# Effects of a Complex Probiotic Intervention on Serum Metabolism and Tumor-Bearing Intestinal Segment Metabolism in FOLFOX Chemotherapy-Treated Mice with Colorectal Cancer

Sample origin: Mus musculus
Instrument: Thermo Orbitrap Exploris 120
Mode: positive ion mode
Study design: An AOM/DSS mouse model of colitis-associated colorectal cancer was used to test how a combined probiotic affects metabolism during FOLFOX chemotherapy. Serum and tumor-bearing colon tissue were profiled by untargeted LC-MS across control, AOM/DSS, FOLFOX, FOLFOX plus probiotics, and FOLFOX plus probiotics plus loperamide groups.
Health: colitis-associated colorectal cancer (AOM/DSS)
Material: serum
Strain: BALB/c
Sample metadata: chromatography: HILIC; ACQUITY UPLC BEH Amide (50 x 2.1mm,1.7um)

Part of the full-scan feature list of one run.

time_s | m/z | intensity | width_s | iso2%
46 | 191.082 | 5.8e5 | 31 | -
46 | 767.541 | 5.2e5 | 9 | -
46 | 509.288 | 4.1e5 | 18 | -
46 | 72.081 | 3.7e5 | 33 | -
46 | 881.505 | 3.1e5 | 13 | -
46 | 491.277 | 3.0e5 | 15 | -
46 | 207.076 | 3.0e5 | 21 | -
46 | 517.331 | 2.5e5 | 11 | -
46 | 174.079 | 2.4e5 | 27 | -
46 | 909.534 | 1.9e5 | 12 | -
46 | 126.055 | 1.7e5 | 31 | -
46 | 522.286 | 1.4e5 | 7 | -
46 | 337.274 | 1.3e5 | 7 | -
46 | 867.541 | 1.3e5 | 9 | -
46 | 122.060 | 1.3e5 | 17 | -
46 | 83.060 | 6.7e5 | 46 | -
46 | 85.076 | 5.6e5 | 30 | -
46 | 472.218 | 4.0e5 | 11 | -
46 | 181.097 | 3.9e5 | 5 | -
46 | 245.095 | 3.3e5 | 5 | -
46 | 219.077 | 2.2e5 | 29 | -
46 | 211.119 | 1.5e5 | 3 | -
46 | 141.102 | 1.5e5 | 24 | -
46 | 475.283 | 1.4e5 | 10 | -
46 | 144.102 | 1.4e5 | 27 | -
46 | 878.575 | 1.3e5 | 26 | -
46 | 821.649 | 1.2e5 | 11 | -
47 | 774.564 | 1.2e6 | 13 | -
47 | 306.124 | 3.2e5 | 31 | -
47 | 482.405 | 2.1e5 | 41 | -
47 | 72.044 | 2.1e5 | 7 | -
47 | 187.032 | 1.0e5 | 4 | -
48 | 776.581 | 2.7e6 | 9 | -
48 | 242.175 | 1.5e6 | 7 | -
48 | 186.222 | 1.2e6 | 76 | -
48 | 170.071 | 5.5e5 | 31 | -
48 | 221.092 | 4.1e5 | 9 | -
48 | 326.987 | 2.9e5 | 6 | -
48 | 147.055 | 2.8e5 | 28 | -
48 | 1046.594 | 2.1e5 | 4 | -
48 | 199.180 | 2.0e5 | 38 | -
48 | 185.071 | 1.7e5 | 21 | -
48 | 385.306 | 1.3e5 | 15 | -
48 | 86.287 | 1.0e5 | 3 | -
48 | 192.048 | 2.8e6 | 5 | -
48 | 209.074 | 1.6e6 | 5 | -
48 | 289.031 | 4.8e5 | 5 | -
48 | 790.558 | 4.3e5 | 12 | -
48 | 511.304 | 3.4e5 | 16 | -
48 | 311.013 | 3.2e5 | 5 | -
48 | 784.501 | 2.8e5 | 14 | -
48 | 686.440 | 2.6e5 | 10 | -
48 | 678.471 | 2.5e5 | 14 | -
48 | 139.050 | 2.5e5 | 5 | -
48 | 614.484 | 2.4e5 | 45 | -
48 | 820.645 | 2.4e5 | 7 | -
48 | 447.311 | 1.8e5 | 5 | -
48 | 339.214 | 1.7e5 | 5 | -
48 | 204.066 | 1.5e5 | 3 | -
48 | 920.588 | 1.5e5 | 27 | -
48 | 228.196 | 1.4e5 | 29 | -
48 | 411.322 | 1.3e5 | 8 | -
48 | 146.081 | 1.2e5 | 7 | -
49 | 111.055 | 3.1e6 | 33 | -
49 | 173.067 | 5.2e5 | 5 | -
49 | 100.039 | 3.3e5 | 6 | -
49 | 308.140 | 2.6e5 | 5 | -
49 | 130.061 | 1.8e5 | 5 | -
49 | 331.190 | 1.7e5 | 6 | -
49 | 232.118 | 1.6e5 | 4 | -
49 | 672.526 | 1.3e5 | 33 | -
49 | 791.413 | 1.3e5 | 7 | -
49 | 521.420 | 1.1e5 | 5 | -
49 | 907.528 | 1.1e5 | 21 | -
49 | 294.170 | 1.1e5 | 3 | -
49 | 566.514 | 1.0e5 | 21 | -
49 | 676.455 | 1.0e5 | 9 | -
49 | 114.055 | 9.3e4 | 22 | -
50 | 84.044 | 3.0e5 | 33 | -
50 | 865.529 | 2.3e5 | 13 | -
50 | 301.216 | 1.4e5 | 5 | -
50 | 174.022 | 1.4e5 | 3 | -
50 | 223.169 | 1.1e5 | 7 | -
50 | 818.631 | 1.1e5 | 4 | -
50 | 159.063 | 8.8e4 | 7 | -
50 | 750.565 | 5.3e5 | 13 | -
50 | 903.581 | 2.8e5 | 32 | -
50 | 416.301 | 2.5e5 | 8 | -
50 | 417.118 | 2.4e5 | 5 | -
50 | 291.113 | 2.0e5 | 29 | -
50 | 789.554 | 1.9e5 | 6 | -
50 | 113.046 | 1.6e5 | 28 | -
50 | 152.071 | 1.4e5 | 19 | -
50 | 814.536 | 1.3e5 | 6 | -
50 | 103.039 | 1.3e5 | 21 | -
50 | 319.227 | 1.3e5 | 7 | -
50 | 331.202 | 1.1e5 | 6 | -
50 | 377.230 | 1.0e5 | 7 | -
50 | 121.966 | 9.2e4 | 15 | -
51 | 88.076 | 1.6e6 | 33 | -
51 | 103.050 | 8.8e5 | 5 | -
51 | 146.980 | 5.1e5 | 27 | -
51 | 237.149 | 5.0e5 | 5 | -
51 | 307.108 | 3.1e5 | 30 | -
51 | 333.206 | 2.6e5 | 9 | -
51 | 121.032 | 2.6e5 | 17 | -
51 | 87.055 | 2.6e5 | 34 | -
51 | 519.405 | 2.5e5 | 5 | -
51 | 180.088 | 2.2e5 | 5 | -
51 | 257.059 | 1.9e5 | 5 | -
51 | 533.287 | 1.8e5 | 15 | -
51 | 372.274 | 1.6e5 | 6 | -
51 | 166.050 | 1.5e5 | 15 | -
51 | 386.254 | 1.3e5 | 9 | -
51 | 561.489 | 1.3e5 | 3 | -
51 | 388.270 | 1.3e5 | 6 | -
51 | 279.232 | 1.2e5 | 9 | -
51 | 142.061 | 1.1e5 | 3 | -
51 | 854.555 | 1.1e5 | 15 | -
51 | 414.285 | 1.0e5 | 4 | -
51 | 195.123 | 9.1e4 | 27 | -
52 | 175.083 | 1.9e6 | 5 | -
52 | 197.065 | 1.5e6 | 5 | -
52 | 144.982 | 1.1e6 | 25 | -
52 | 213.039 | 3.9e5 | 6 | -
52 | 115.050 | 3.0e5 | 5 | -
52 | 235.119 | 2.6e5 | 6 | -
52 | 85.040 | 2.5e5 | 4 | -
52 | 189.066 | 2.4e5 | 29 | -
52 | 101.071 | 2.1e5 | 33 | -
52 | 227.994 | 1.9e5 | 13 | -
52 | 802.675 | 1.1e5 | 13 | -
52 | 107.967 | 1.0e5 | 6 | -
52 | 193.046 | 9.7e4 | 6 | -
52 | 127.087 | 9.2e4 | 18 | -
52 | 140.118 | 4.5e5 | 32 | -
52 | 230.175 | 3.3e5 | 3 | -
52 | 751.568 | 2.4e5 | 12 | -
52 | 524.371 | 1.6e5 | 30 | -
52 | 473.267 | 1.0e5 | 7 | -
52 | 512.307 | 9.8e4 | 10 | -
52 | 280.163 | 8.0e4 | 9 | -
53 | 202.217 | 5.6e5 | 7 | -
53 | 829.681 | 1.9e5 | 18 | -
53 | 209.023 | 1.7e5 | 11 | -
53 | 132.987 | 1.7e5 | 9 | -
53 | 326.081 | 1.2e5 | 9 | -
53 | 721.558 | 1.0e5 | 11 | -
53 | 527.435 | 9.3e4 | 4 | -
53 | 339.290 | 7.8e4 | 3 | -
54 | 154.098 | 3.5e5 | 7 | -
54 | 219.096 | 3.2e5 | 24 | -
54 | 239.164 | 2.1e5 | 5 | -
54 | 186.066 | 2.0e5 | 32 | -
54 | 390.156 | 1.9e5 | 26 | -
54 | 312.217 | 1.4e5 | 12 | -
54 | 148.961 | 1.3e5 | 10 | -
54 | 191.077 | 1.3e5 | 3 | -
54 | 320.103 | 1.2e5 | 8 | -
54 | 651.443 | 1.1e5 | 14 | -
54 | 139.988 | 1.1e5 | 17 | -
54 | 763.539 | 9.0e4 | 9 | -
54 | 547.245 | 8.7e4 | 3 | -
54 | 230.093 | 8.2e4 | 6 | -
54 | 172.153 | 7.4e4 | 14 | -
54 | 213.059 | 3.9e5 | 5 | -
54 | 258.108 | 2.1e5 | 5 | -
54 | 407.183 | 1.9e5 | 14 | -
54 | 353.232 | 1.9e5 | 35 | -
54 | 229.033 | 1.7e5 | 5 | -
54 | 143.082 | 1.7e5 | 12 | -
54 | 391.210 | 1.6e5 | 20 | -
54 | 531.271 | 1.4e5 | 15 | -
54 | 531.308 | 1.1e5 | 16 | -
54 | 289.184 | 1.1e5 | 11 | -
54 | 337.274 | 1.0e5 | 9 | -
54 | 253.064 | 9.6e4 | 8 | -
54 | 389.258 | 9.5e4 | 22 | -
55 | 329.140 | 2.8e5 | 24 | -
55 | 472.997 | 2.0e5 | 7 | -
55 | 596.416 | 1.6e5 | 15 | -
55 | 845.530 | 1.1e5 | 10 | -
55 | 830.683 | 9.0e4 | 9 | -
55 | 485.287 | 8.9e4 | 7 | -
55 | 803.635 | 8.8e4 | 3 | -
55 | 88.503 | 8.4e4 | 5 | -
56 | 137.046 | 1.0e6 | 5 | -
56 | 145.076 | 8.2e5 | 9 | -
56 | 457.023 | 7.8e5 | 6 | -
56 | 289.064 | 7.6e5 | 13 | -
56 | 122.081 | 6.3e5 | 31 | -
56 | 441.049 | 6.0e5 | 6 | -
56 | 300.253 | 2.2e5 | 5 | -
56 | 274.958 | 2.0e5 | 7 | -
56 | 139.123 | 1.7e5 | 43 | -
56 | 318.300 | 1.7e5 | 3 | -
56 | 851.639 | 1.5e5 | 25 | -
56 | 850.567 | 1.0e5 | 8 | -
56 | 347.150 | 1.0e5 | 5 | -
56 | 479.005 | 8.9e4 | 4 | -
56 | 603.535 | 6.8e4 | 10 | -
56 | 222.058 | 1.4e6 | 7 | -
56 | 130.159 | 9.4e5 | 5 | -
56 | 258.984 | 2.5e5 | 7 | -
56 | 204.048 | 1.8e5 | 7 | -
56 | 243.010 | 1.2e5 | 5 | -
56 | 322.119 | 1.1e5 | 22 | -
56 | 180.102 | 8.2e4 | 4 | -
56 | 430.377 | 7.9e4 | 8 | -
57 | 321.060 | 5.9e5 | 7 | -
57 | 650.440 | 3.3e5 | 15 | -
57 | 386.161 | 1.1e5 | 18 | -
57 | 722.567 | 1.1e5 | 11 | -
57 | 767.578 | 8.0e4 | 12 | -
58 | 150.113 | 2.4e6 | 4 | -
58 | 96.044 | 1.0e5 | 19 | -
58 | 856.583 | 9.8e4 | 9 | -
58 | 872.561 | 9.1e4 | 9 | -
58 | 110.060 | 7.4e4 | 6 | -
58 | 123.055 | 7.0e4 | 10 | -
58 | 305.085 | 3.6e5 | 7 | -
58 | 90.055 | 2.9e5 | 35 | -
58 | 153.058 | 9.5e4 | 3 | -
58 | 144.066 | 8.1e4 | 15 | -
58 | 467.278 | 7.1e4 | 5 | -
59 | 283.104 | 4.6e5 | 7 | -
59 | 138.055 | 3.7e5 | 5 | -
59 | 218.211 | 1.7e5 | 6 | -
59 | 292.158 | 1.5e5 | 19 | -
59 | 184.003 | 1.4e5 | 14 | -
59 | 175.050 | 1.2e5 | 21 | -
59 | 425.158 | 1.1e5 | 5 | -
59 | 174.066 | 1.1e5 | 19 | -
59 | 777.615 | 8.8e4 | 3 | -
59 | 113.107 | 8.0e4 | 9 | -
60 | 151.061 | 6.5e5 | 6 | -
60 | 114.091 | 4.6e5 | 30 | -
60 | 186.076 | 3.7e5 | 5 | -
60 | 757.592 | 2.3e5 | 13 | -
60 | 409.183 | 1.3e5 | 10 | -
60 | 453.343 | 1.1e5 | 9 | -
60 | 205.061 | 6.8e4 | 6 | -
60 | 921.590 | 6.5e4 | 4 | -
60 | 390.227 | 6.0e4 | 4 | -
60 | 120.066 | 6.2e5 | 28 | -
60 | 379.223 | 2.1e5 | 18 | -
60 | 98.060 | 9.9e4 | 6 | -
60 | 321.123 | 8.7e4 | 5 | -
60 | 320.103 | 8.6e4 | 11 | -
60 | 362.196 | 7.3e4 | 10 | -
60 | 388.141 | 6.6e4 | 7 | -
61 | 181.028 | 3.8e5 | 20 | -
61 | 139.915 | 1.6e5 | 19 | -
61 | 157.975 | 1.4e5 | 14 | -
61 | 117.066 | 9.4e4 | 5 | -
61 | 480.309 | 7.4e4 | 8 | -
61 | 115.039 | 7.0e4 | 6 | -
61 | 219.174 | 6.9e4 | 11 | -
61 | 361.129 | 6.7e4 | 6 | -
62 | 233.092 | 2.6e5 | 27 | -
62 | 273.064 | 2.0e5 | 7 | -
62 | 98.975 | 1.4e5 | 17 | -
62 | 217.097 | 1.1e5 | 3 | -
62 | 142.035 | 1.1e5 | 17 | -
62 | 521.337 | 8.5e4 | 13 | -
62 | 176.071 | 1.6e6 | 5 | -
62 | 512.468 | 4.9e5 | 12 | -
62 | 104.107 | 4.0e5 | 7 | -
62 | 375.130 | 3.1e5 | 8 | -
62 | 257.090 | 2.4e5 | 7 | -
62 | 237.135 | 2.4e5 | 7 | -
62 | 418.165 | 1.7e5 | 3 | -
62 | 206.081 | 1.7e5 | 5 | -
62 | 234.101 | 1.1e5 | 5 | -
62 | 350.113 | 7.8e4 | 4 | -
62 | 159.063 | 7.8e4 | 7 | -
63 | 222.020 | 1.3e6 | 6 | 8
63 | 206.046 | 1.1e6 | 5 | -
63 | 140.002 | 7.1e5 | 23 | -
63 | 386.200 | 2.9e5 | 10 | -
63 | 786.637 | 2.8e5 | 3 | -
63 | 158.013 | 2.5e5 | 22 | -
63 | 158.972 | 2.4e5 | 13 | -
63 | 401.149 | 1.3e5 | 5 | -
63 | 433.284 | 1.1e5 | 24 | -
63 | 322.107 | 1.0e5 | 3 | -
63 | 126.066 | 9.6e4 | 15 | -
63 | 941.627 | 8.2e4 | 4 | -
63 | 585.476 | 7.6e4 | 11 | -
63 | 538.484 | 7.4e4 | 6 | -
64 | 199.001 | 6.2e5 | 29 | -
64 | 199.999 | 4.1e5 | 12 | -
64 | 200.997 | 2.4e5 | 20 | -
64 | 510.452 | 1.9e5 | 11 | -
64 | 131.081 | 1.6e5 | 30 | -
64 | 70.029 | 1.3e5 | 23 | -
64 | 252.003 | 1.3e5 | 4 | -
64 | 107.967 | 1.2e5 | 8 | -
64 | 176.983 | 1.1e5 | 9 | -
64 | 123.941 | 8.7e4 | 7 | -
64 | 687.203 | 7.4e4 | 10 | -
64 | 174.185 | 1.4e6 | 5 | -
64 | 127.098 | 4.9e5 | 16 | -
64 | 165.051 | 3.1e5 | 15 | -
64 | 89.071 | 1.4e5 | 28 | -
64 | 204.077 | 1.4e5 | 28 | -
64 | 311.074 | 1.4e5 | 4 | -
64 | 293.029 | 1.1e5 | 3 | -
64 | 150.063 | 9.5e4 | 6 | -
64 | 124.024 | 7.5e4 | 7 | -
64 | 128.143 | 6.2e4 | 3 | -
65 | 513.471 | 1.7e5 | 11 | -
65 | 732.610 | 6.8e4 | 5 | -
66 | 249.028 | 2.9e5 | 6 | -
66 | 160.060 | 2.8e5 | 29 | -
66 | 750.540 | 1.4e5 | 12 | -
66 | 743.575 | 1.3e5 | 13 | -
66 | 253.142 | 1.0e5 | 5 | -
66 | 327.048 | 7.7e4 | 3 | -
66 | 89.079 | 7.1e4 | 8 | -
67 | 776.559 | 2.4e5 | 13 | -
67 | 845.594 | 1.3e5 | 7 | -
67 | 478.293 | 8.0e4 | 5 | -
67 | 175.955 | 8.0e4 | 3 | -
67 | 123.092 | 7.1e4 | 3 | -
67 | 416.301 | 6.6e5 | 4 | -
67 | 324.059 | 6.5e5 | 3 | -
67 | 243.098 | 6.3e5 | 6 | -
67 | 409.199 | 4.7e5 | 5 | -
67 | 393.225 | 4.0e5 | 5 | -
67 | 510.356 | 3.8e5 | 9 | -
67 | 554.325 | 2.6e5 | 9 | -
67 | 136.062 | 2.5e5 | 8 | -
67 | 829.620 | 2.1e5 | 8 | -
67 | 204.086 | 1.8e5 | 8 | -
67 | 543.383 | 1.4e5 | 3 | -
67 | 388.270 | 9.9e4 | 5 | -
67 | 847.606 | 9.3e4 | 3 | -
67 | 905.593 | 7.9e4 | 13 | -
68 | 162.066 | 3.4e5 | 21 | -
68 | 308.085 | 2.9e5 | 3 | -
68 | 165.066 | 2.0e5 | 9 | -
68 | 530.325 | 1.7e5 | 9 | -
68 | 340.992 | 1.4e5 | 3 | -
68 | 414.285 | 1.3e5 | 3 | -
68 | 351.134 | 1.3e5 | 5 | -
68 | 339.134 | 1.1e5 | 13 | -
68 | 239.139 | 1.0e5 | 12 | -
68 | 213.148 | 1.0e5 | 3 | -
68 | 190.097 | 8.7e4 | 15 | -
68 | 212.093 | 8.1e4 | 9 | -
69 | 154.061 | 2.4e6 | 5 | -
69 | 286.103 | 2.2e6 | 5 | -
69 | 129.066 | 1.0e6 | 29 | -
69 | 335.222 | 8.5e5 | 8 | -
69 | 267.059 | 4.5e5 | 3 | -
69 | 112.050 | 3.4e5 | 5 | -
69 | 363.217 | 2.6e5 | 6 | -
69 | 169.061 | 2.3e5 | 25 | -
69 | 213.077 | 2.1e5 | 21 | -
69 | 85.028 | 1.9e5 | 59 | -
69 | 150.076 | 1.9e5 | 12 | -
69 | 337.143 | 1.8e5 | 29 | -
69 | 454.294 | 1.6e5 | 7 | -
69 | 114.893 | 1.5e5 | 6 | -
69 | 89.035 | 1.3e5 | 13 | -
69 | 132.066 | 1.2e5 | 19 | -
69 | 299.201 | 1.2e5 | 5 | -
69 | 508.340 | 9.4e4 | 4 | -
69 | 257.113 | 1.0e6 | 5 | -
69 | 220.108 | 4.5e5 | 33 | -
69 | 317.211 | 4.1e5 | 7 | -
69 | 210.134 | 3.8e5 | 5 | -
69 | 96.922 | 3.4e5 | 7 | -
69 | 498.325 | 3.1e5 | 7 | -
69 | 351.217 | 2.6e5 | 8 | -
69 | 80.948 | 2.1e5 | 15 | -
69 | 343.263 | 1.5e5 | 9 | -
69 | 827.704 | 1.3e5 | 9 | -
69 | 779.610 | 1.2e5 | 7 | -
69 | 98.919 | 1.1e5 | 5 | -
69 | 120.056 | 1.0e5 | 11 | -
69 | 89.738 | 1.0e5 | 9 | -
69 | 391.285 | 9.4e4 | 14 | -
70 | 733.997 | 1.5e6 | 14 | -
70 | 245.077 | 1.3e6 | 5 | -
70 | 737.991 | 6.7e5 | 14 | -
70 | 203.081 | 5.1e5 | 53 | -
70 | 720.019 | 5.0e5 | 21 | -
70 | 345.003 | 3.7e5 | 22 | -
70 | 356.982 | 2.8e5 | 13 | -
70 | 737.105 | 2.7e5 | 12 | -
70 | 366.082 | 2.5e5 | 14 | -
70 | 341.009 | 2.2e5 | 20 | -
70 | 91.966 | 2.2e5 | 10 | -
70 | 362.974 | 2.1e5 | 13 | -
70 | 368.078 | 2.0e5 | 11 | -
70 | 288.005 | 2.0e5 | 16 | -
70 | 484.436 | 1.8e5 | 10 | -
70 | 357.279 | 1.5e5 | 4 | -
